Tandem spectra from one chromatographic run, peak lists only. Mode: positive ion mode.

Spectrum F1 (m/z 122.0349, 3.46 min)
122.034 356
106.018 167
105.016 999
103.002 105
97.940 33
96.974 29
90.898 27
87.974 34
80.010 31
79.010 63

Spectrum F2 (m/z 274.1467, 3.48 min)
274.147 999
272.107 59
258.032 41
255.132 109
254.127 59
233.022 39
232.955 44
209.033 48
200.920 41
167.063 46
154.964 44
143.926 59
131.033 46
130.000 39
127.037 46
104.979 61
101.998 66
81.026 66

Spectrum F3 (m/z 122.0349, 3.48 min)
122.036 209
106.017 146
105.105 20
105.016 999
104.989 21
102.999 61
94.998 16
87.970 26
79.010 76

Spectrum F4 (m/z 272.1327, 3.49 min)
272.132 846
263.013 128
257.150 88
257.013 128
254.130 999
248.991 144
227.148 92
225.009 108
221.979 72
211.042 84
169.979 120
148.928 132
132.035 100
130.003 132
125.963 84
100.023 80
88.028 116
75.000 128

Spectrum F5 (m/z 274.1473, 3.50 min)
274.146 999
272.141 99
270.947 85
254.142 103
249.958 138
225.090 92
191.949 81
106.030 81
88.027 117

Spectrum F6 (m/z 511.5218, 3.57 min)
501.021 233
500.521 289
500.017 999
493.303 86
480.871 213
346.891 70
279.937 260
270.931 119
251.091 98
232.922 80
218.924 127
197.933 119
152.914 96
142.936 96
139.042 88
129.968 111
129.038 104
119.025 180

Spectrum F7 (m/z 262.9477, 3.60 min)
262.948 999
250.989 63
250.905 58
245.979 115
244.001 89
233.176 75
227.009 69
215.880 49
201.990 55
201.954 83
168.980 52
161.988 63
106.983 52
98.009 95
86.052 60
84.035 69
84.000 101

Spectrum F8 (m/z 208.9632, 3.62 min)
208.963 999
198.951 14
180.977 16
168.988 9
166.960 9
154.985 21
153.995 28
153.022 12
152.997 123
151.989 257
143.932 11
142.947 13
138.058 19
126.992 19
117.004 11
104.980 12
86.051 11
84.917 9

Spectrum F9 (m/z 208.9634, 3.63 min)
208.964 999
183.064 42
181.049 18
176.901 18
169.987 18
168.990 23
155.005 19
154.007 24
152.995 128
151.990 351
150.979 44
150.961 19
148.986 18
110.012 18
104.979 28
98.007 24
86.049 15
84.036 18

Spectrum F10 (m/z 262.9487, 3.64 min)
262.951 999
253.020 123
244.967 85
244.902 85
241.007 100
223.982 96
200.990 85
151.973 100
150.932 89
149.060 112
148.990 120
145.021 77
137.014 104
135.992 116
133.907 100
123.052 116
86.047 135
83.999 123

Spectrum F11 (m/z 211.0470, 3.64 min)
211.047 999
194.031 47
183.063 148
170.966 36
166.943 49
155.080 62
154.999 59
154.002 119
152.916 55
125.924 47
114.034 106
111.969 45
99.013 100
98.005 87
87.044 40
86.051 195
83.039 59
81.025 70

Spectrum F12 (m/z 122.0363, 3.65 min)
122.037 256
106.020 115
105.016 999
104.006 20
102.999 43
99.881 22
80.962 30
79.013 36

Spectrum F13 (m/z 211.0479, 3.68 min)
211.048 999
202.927 38
195.050 139
194.031 33
183.069 37
164.000 44
155.005 55
154.004 38
152.993 32
149.068 40
140.076 45
138.060 39
123.022 35
114.030 48
98.006 46
86.050 138
84.913 45
83.043 32

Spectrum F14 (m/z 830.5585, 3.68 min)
717.068 308
644.030 414
643.021 255
531.000 237
529.991 908
502.008 165
432.075 215
416.955 999
334.049 205
333.040 646
301.982 405
257.992 259
230.973 574
205.003 382
143.014 156
129.041 279
86.050 273
84.037 165

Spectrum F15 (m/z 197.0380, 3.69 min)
197.037 999
169.054 199
154.005 112
141.072 78
137.004 84
124.036 53
120.023 96
113.999 106
111.967 96
109.019 112
108.973 62
98.009 143
80.904 87

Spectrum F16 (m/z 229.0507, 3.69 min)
229.050 999
181.015 130
158.919 53
148.936 85
130.025 85
126.028 51
125.010 40
87.015 64
86.051 149

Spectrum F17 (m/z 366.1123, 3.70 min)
366.109 678
332.882 60
314.052 60
284.978 54
272.015 62
249.906 42
236.975 53
233.025 80
207.000 54
203.007 111
156.001 563
131.022 49
120.010 53
110.015 999
105.022 45
95.013 98
92.988 45
86.054 51

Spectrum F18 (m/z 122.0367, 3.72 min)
122.037 165
106.020 100
105.016 999
103.000 56
80.007 12
79.009 34
76.994 14

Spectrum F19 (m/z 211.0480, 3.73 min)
211.048 999
194.989 24
183.055 24
176.974 33
165.067 30
154.004 40
151.977 25
143.052 22
138.062 129
125.980 24
125.925 33
114.036 29
95.995 36
87.053 39
86.051 104
82.015 37

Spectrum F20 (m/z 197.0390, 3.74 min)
197.039 999
186.931 44
185.042 50
185.005 71
169.056 192
153.998 48
152.990 46
152.084 54
149.892 40
141.070 48
133.904 39
129.040 56
125.044 62
124.053 139
111.026 48
98.010 56
86.051 65
83.006 62

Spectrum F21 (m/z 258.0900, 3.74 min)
255.886 140
237.004 99
221.946 108
211.005 108
198.065 117
197.047 95
172.872 95
167.953 144
141.031 117
133.041 234
132.037 999
129.028 158
127.053 126
124.998 99
110.015 162
109.047 153
102.006 216
86.050 815

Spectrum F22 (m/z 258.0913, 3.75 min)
258.093 67
246.977 51
240.939 40
240.033 56
226.012 38
212.108 125
133.044 85
132.039 924
131.881 64
129.040 42
128.052 82
127.050 209
125.037 42
123.022 113
96.978 47
87.052 49
86.051 999
82.994 42

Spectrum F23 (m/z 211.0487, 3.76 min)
211.048 999
187.017 82
186.985 44
183.064 78
183.045 44
174.985 45
170.917 33
167.074 34
167.036 37
166.944 33
155.079 35
153.998 63
151.987 48
138.061 116
115.026 33
114.036 41
86.053 109
84.035 70

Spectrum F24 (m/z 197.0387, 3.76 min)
197.040 999
174.950 34
169.076 80
169.050 156
155.010 30
154.005 104
139.049 39
115.896 30
110.026 46
103.002 30
100.024 143
98.010 32

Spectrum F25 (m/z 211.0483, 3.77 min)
211.049 999
187.015 25
183.069 31
178.022 27
168.950 36
161.934 29
154.001 40
152.001 35
143.933 20
137.958 26
137.002 23
123.981 28
120.920 20
115.948 23
106.903 23
98.012 82
86.051 133
84.912 21

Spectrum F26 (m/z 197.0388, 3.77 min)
197.039 999
190.900 49
180.019 19
174.890 38
157.976 37
154.009 59
152.992 71
147.044 40
139.968 29
134.012 56
127.956 41
124.052 49
120.024 44
98.012 121
94.023 24
74.887 32

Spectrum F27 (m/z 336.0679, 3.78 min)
316.049 77
282.889 119
248.989 93
229.015 93
210.040 81
205.918 87
199.061 116
181.999 999
181.971 81
180.938 100
164.978 654
147.994 71
136.012 512
118.996 74
116.022 103
110.019 74
91.010 84
84.917 77

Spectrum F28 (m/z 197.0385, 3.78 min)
197.040 999
190.938 35
172.864 18
170.058 34
169.058 112
157.958 24
155.946 39
154.001 91
152.034 56
141.073 19
136.015 29
131.868 28
130.029 24
125.907 26
124.052 42
98.008 73
95.031 26
81.028 27

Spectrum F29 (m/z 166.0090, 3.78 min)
166.009 184
161.935 112
151.997 97
149.019 91
143.927 66
139.059 69
138.019 106
124.034 91
123.033 45
122.987 115
120.024 999
106.994 81
103.005 145
85.031 48
84.915 247

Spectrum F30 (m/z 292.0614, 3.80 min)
268.046 33
254.950 54
209.958 37
199.970 33
167.005 69
166.009 999
153.975 32
148.996 32
144.033 44
134.009 42
128.056 38
127.051 135
124.929 36
121.020 53
120.022 717
110.009 37
99.935 41
80.906 30

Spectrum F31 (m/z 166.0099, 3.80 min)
166.011 559
161.932 130
153.949 143
143.925 361
139.045 88
125.925 213
121.030 92
120.023 999
117.900 111
103.007 83
84.914 342

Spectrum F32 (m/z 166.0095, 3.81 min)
166.008 268
159.951 75
154.918 57
148.936 41
143.929 41
139.060 151
130.989 50
125.930 37
124.041 48
123.034 39
120.916 55
120.023 999
101.972 46
93.021 43
91.012 43
84.914 220

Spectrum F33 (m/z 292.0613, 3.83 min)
277.105 29
274.034 27
272.986 28
269.940 34
264.090 34
242.971 34
233.053 61
168.007 35
167.015 138
166.009 999
162.948 30
148.958 39
127.053 46
121.025 89
120.023 904
119.987 27
109.046 27
103.002 41

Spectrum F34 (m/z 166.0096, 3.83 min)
161.932 64
143.933 214
139.057 54
125.919 51
124.017 54
120.024 999
84.916 166

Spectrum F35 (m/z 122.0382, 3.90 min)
122.036 108
106.020 53
105.019 999
104.993 26
103.001 31
94.998 26
80.990 36
79.015 103
78.975 42

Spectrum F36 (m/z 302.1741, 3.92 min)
302.173 999
284.163 199
272.900 41
265.098 51
260.858 75
251.948 29
244.952 34
238.774 49
223.082 85
176.928 36
155.992 46
148.941 56
147.009 46
120.930 58
105.022 58
102.042 44
84.036 83

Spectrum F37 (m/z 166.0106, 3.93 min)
166.014 228
148.991 169
143.929 54
139.997 76
139.058 160
125.926 54
121.026 258
120.024 999
119.031 64
104.009 91
103.004 86
95.003 44
84.916 113

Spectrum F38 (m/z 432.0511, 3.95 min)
415.032 153
299.982 74
282.014 48
279.002 59
205.886 38
174.963 53
135.017 562
133.002 226
128.993 105
120.032 53
119.028 999
117.958 43
107.032 154
104.017 39
84.983 55
83.999 37
83.005 56
80.990 70

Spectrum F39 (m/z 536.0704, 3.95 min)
536.068 29
458.004 36
435.006 29
416.033 32
415.028 91
403.946 34
299.979 29
281.020 85
243.910 28
210.035 36
147.008 31
135.018 158
126.000 34
123.040 124
122.038 999
119.028 433
105.018 860
79.014 31

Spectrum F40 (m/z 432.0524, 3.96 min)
415.034 60
311.950 27
309.961 28
299.983 56
282.015 33
281.018 78
211.045 34
146.998 53
135.017 460
134.006 61
133.006 71
128.992 58
120.033 78
119.028 999
110.996 31
107.034 99
90.970 27
80.992 47

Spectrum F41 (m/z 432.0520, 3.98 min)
415.035 135
374.039 89
360.338 74
357.002 76
331.403 69
326.052 76
316.982 92
299.989 130
284.988 74
281.016 130
248.912 71
244.014 76
234.954 71
135.018 423
132.998 92
120.033 344
119.029 999
84.924 87

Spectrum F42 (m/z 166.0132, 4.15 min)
166.014 161
161.933 18
148.989 23
143.934 73
139.059 30
131.996 38
130.994 114
130.966 27
128.968 28
121.027 146
120.024 999
115.948 27
106.998 23
103.004 175
84.917 115
82.024 27
79.011 22

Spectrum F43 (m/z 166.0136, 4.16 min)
166.014 237
148.992 46
144.949 22
143.933 14
139.980 22
137.001 13
130.986 16
125.933 22
125.924 14
121.908 20
121.027 35
120.025 999
107.001 22
103.005 64
102.917 17
98.945 20
93.023 30
84.916 111

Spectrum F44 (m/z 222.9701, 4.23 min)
222.968 999
219.016 277
208.938 257
207.053 415
200.885 425
198.874 376
197.041 336
196.890 297
194.039 317
190.916 415
182.800 257
179.942 247
136.865 237
129.995 247
120.931 267
120.024 583
116.945 247
74.892 257

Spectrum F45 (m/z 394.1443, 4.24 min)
394.143 999
377.141 122
331.989 74
321.006 141
318.024 81
276.013 74
260.869 78
226.822 85
175.939 111
163.004 89
156.011 522
136.897 96
112.021 85
111.953 137
111.022 74
110.020 951
95.013 85
92.998 78

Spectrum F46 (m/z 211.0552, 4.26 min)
211.055 999
195.096 54
184.072 67
183.919 59
183.072 78
171.961 32
169.026 34
156.018 39
154.994 27
150.831 35
148.901 44
136.876 32
133.952 49
132.922 37
98.014 30
87.057 34
86.052 208

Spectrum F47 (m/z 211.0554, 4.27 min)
211.056 999
199.952 58
185.085 42
183.070 138
175.972 52
174.918 40
166.050 65
157.949 52
154.005 35
153.001 63
138.068 58
114.043 106
107.031 50
98.015 131
97.941 73
86.052 75

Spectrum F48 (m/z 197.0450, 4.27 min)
197.045 999
186.815 43
185.097 32
180.026 94
173.907 56
170.060 51
169.057 78
154.007 131
152.989 59
133.910 64
124.056 75
119.898 56
100.031 75
99.017 62

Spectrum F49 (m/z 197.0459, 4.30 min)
197.045 999
169.060 156
154.010 131
153.090 53
151.869 42
136.901 36
131.896 32
124.057 88
124.020 27
120.028 53
98.015 74

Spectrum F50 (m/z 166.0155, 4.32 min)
166.015 377
161.937 103
157.911 63
153.987 135
148.993 103
144.992 135
143.938 147
130.995 119
125.994 71
123.023 139
121.019 107
120.026 999
119.020 115
115.995 87
103.009 135
102.922 83
95.014 190
84.918 714

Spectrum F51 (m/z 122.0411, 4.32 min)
122.041 405
106.024 193
105.020 999
104.009 50
94.017 61
79.020 64
77.001 56

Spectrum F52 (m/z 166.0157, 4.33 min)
166.012 85
161.944 89
140.063 94
132.941 106
130.989 85
125.928 204
120.907 60
120.026 999
102.924 247
84.917 187

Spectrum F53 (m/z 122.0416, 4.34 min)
122.042 301
115.931 15
106.025 111
105.021 999
103.004 48
80.940 33
79.012 66
76.998 30

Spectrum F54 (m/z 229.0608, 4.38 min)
229.059 999
212.084 136
191.950 96
183.071 280
183.021 53
181.017 88
145.992 101
113.054 88
91.010 145
84.043 96

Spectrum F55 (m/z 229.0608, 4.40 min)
229.060 999
227.086 88
224.970 156
220.047 93
212.064 127
198.918 54
183.071 102
181.019 292
166.949 83
156.007 93
120.031 97
118.025 127
84.921 180

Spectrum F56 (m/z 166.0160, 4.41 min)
166.019 521
161.939 91
152.985 41
149.997 25
148.996 106
147.974 32
139.061 65
130.990 100
125.933 57
121.028 91
120.920 36
120.027 999
102.994 26
102.924 38
84.916 158

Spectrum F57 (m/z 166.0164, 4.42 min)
166.017 259
162.934 38
161.940 62
154.002 28
143.935 43
141.957 34
139.060 49
137.046 38
130.994 30
130.945 26
123.985 51
121.030 80
120.027 999
106.997 26
103.006 30
102.917 36
86.968 42
84.918 131

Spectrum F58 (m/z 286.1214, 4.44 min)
267.053 63
243.042 89
216.998 93
214.972 53
208.958 63
185.110 53
178.056 81
155.074 111
144.076 75
137.074 152
133.991 57
133.049 69
132.044 999
116.014 51
110.019 97
87.059 91
86.055 811
81.030 55

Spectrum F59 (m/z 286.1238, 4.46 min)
280.954 67
243.038 91
240.139 96
239.000 65
161.046 67
156.959 62
156.086 67
155.079 140
132.044 995
116.019 187
109.048 71
95.042 67
87.061 120
86.055 999
86.042 167
85.062 107
84.003 71
81.030 80

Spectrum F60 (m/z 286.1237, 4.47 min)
267.983 86
262.985 107
239.958 68
219.922 107
210.089 74
174.954 68
157.945 65
142.036 65
134.045 86
132.044 999
120.031 134
117.020 164
116.017 214
110.929 83
110.021 119
92.993 83
90.904 74
86.055 520

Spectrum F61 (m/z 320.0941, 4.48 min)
320.093 57
281.946 51
272.891 35
236.936 41
218.783 49
167.018 41
166.018 903
155.080 45
148.996 124
137.081 41
130.993 105
129.045 75
121.037 52
120.028 999
111.067 58
104.996 38
86.020 52
84.038 133

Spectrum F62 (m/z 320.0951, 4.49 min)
320.097 41
316.980 19
274.104 17
193.004 17
167.022 106
166.017 999
156.082 20
155.077 27
148.998 26
130.994 24
129.050 16
121.051 18
121.030 33
120.028 668
105.024 16
97.056 22
95.041 23
85.059 17

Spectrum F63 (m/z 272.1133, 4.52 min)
272.114 82
267.811 66
258.040 73
254.114 49
241.134 77
228.781 69
199.011 77
185.098 73
185.054 60
183.100 49
165.032 53
142.026 71
109.048 69
97.047 46
90.012 999
86.054 110
85.066 53
83.045 49

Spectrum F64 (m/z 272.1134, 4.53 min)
270.193 32
224.850 16
216.948 26
211.063 66
210.047 47
201.106 27
191.004 31
128.017 28
116.916 27
109.051 106
95.041 45
91.008 26
90.012 999
89.925 42
85.060 39
81.032 27

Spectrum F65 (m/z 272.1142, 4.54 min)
272.118 159
253.995 88
239.983 99
236.854 91
230.921 66
214.848 63
212.890 69
211.069 85
191.006 154
184.101 69
183.092 82
161.031 58
143.955 60
133.904 91
95.045 69
90.012 999
85.066 80
83.041 85

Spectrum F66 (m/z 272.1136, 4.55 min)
268.835 77
254.114 77
240.870 56
224.887 64
212.066 45
211.067 53
191.011 197
188.992 48
183.101 120
168.022 64
163.988 56
150.907 45
131.028 80
114.038 61
109.052 162
95.042 50
90.012 999
81.030 85

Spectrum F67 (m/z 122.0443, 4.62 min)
122.044 188
118.970 63
106.024 91
105.023 999
103.008 169
80.016 41

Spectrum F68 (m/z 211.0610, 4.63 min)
211.060 999
194.039 51
189.005 36
183.080 56
155.102 41
154.936 41
154.018 30
154.002 28
153.004 57
151.001 18
148.951 20
132.936 36
114.043 21
110.989 24
110.022 17
98.016 104
87.063 35
86.055 97

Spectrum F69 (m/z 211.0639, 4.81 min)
211.063 999
196.057 30
185.112 21
183.080 47
181.964 29
169.940 24
166.957 34
161.944 19
139.073 25
138.072 24
137.016 25
128.021 35
113.022 21
98.951 17
98.019 30
86.057 167
80.908 15

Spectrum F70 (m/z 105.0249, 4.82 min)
105.024 999
103.005 96
79.018 165

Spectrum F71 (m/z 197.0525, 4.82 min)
197.053 999
192.955 84
169.066 150
169.038 59
155.004 87
154.011 125
151.075 84
143.912 77
138.951 66
136.878 80
133.910 84
126.023 167
124.065 258
120.027 70
115.909 70
100.025 115
95.009 77

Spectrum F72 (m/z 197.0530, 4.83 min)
197.057 999
194.014 63
178.033 68
173.005 95
169.065 117
154.067 95
154.012 44
125.065 49
124.055 58
123.041 73
98.019 173
97.021 44

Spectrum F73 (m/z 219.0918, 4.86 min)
219.093 999
203.060 140
202.098 70
180.060 152
175.963 70
154.943 98
153.916 59
146.016 78
133.047 109
129.021 109
120.035 98
119.037 78
110.027 70
90.937 113

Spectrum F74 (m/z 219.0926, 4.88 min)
219.093 999
200.121 43
176.018 91
172.884 45
171.877 82
160.034 54
159.048 48
150.913 57
147.006 57
137.866 43
136.873 65
134.053 48
123.035 102
90.935 71

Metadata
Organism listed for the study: Homo sapiens
Acquired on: maXis
Preparation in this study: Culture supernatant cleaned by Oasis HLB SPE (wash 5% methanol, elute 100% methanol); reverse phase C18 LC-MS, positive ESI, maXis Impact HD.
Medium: tryptic soy broth
Method: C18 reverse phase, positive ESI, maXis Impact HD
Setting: aerobic
Material: culture supernatant
Extract: SPE, 100% methanol elution
Strain: Staphylococcus epidermidis NIH05001
Data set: HMP cultures full set
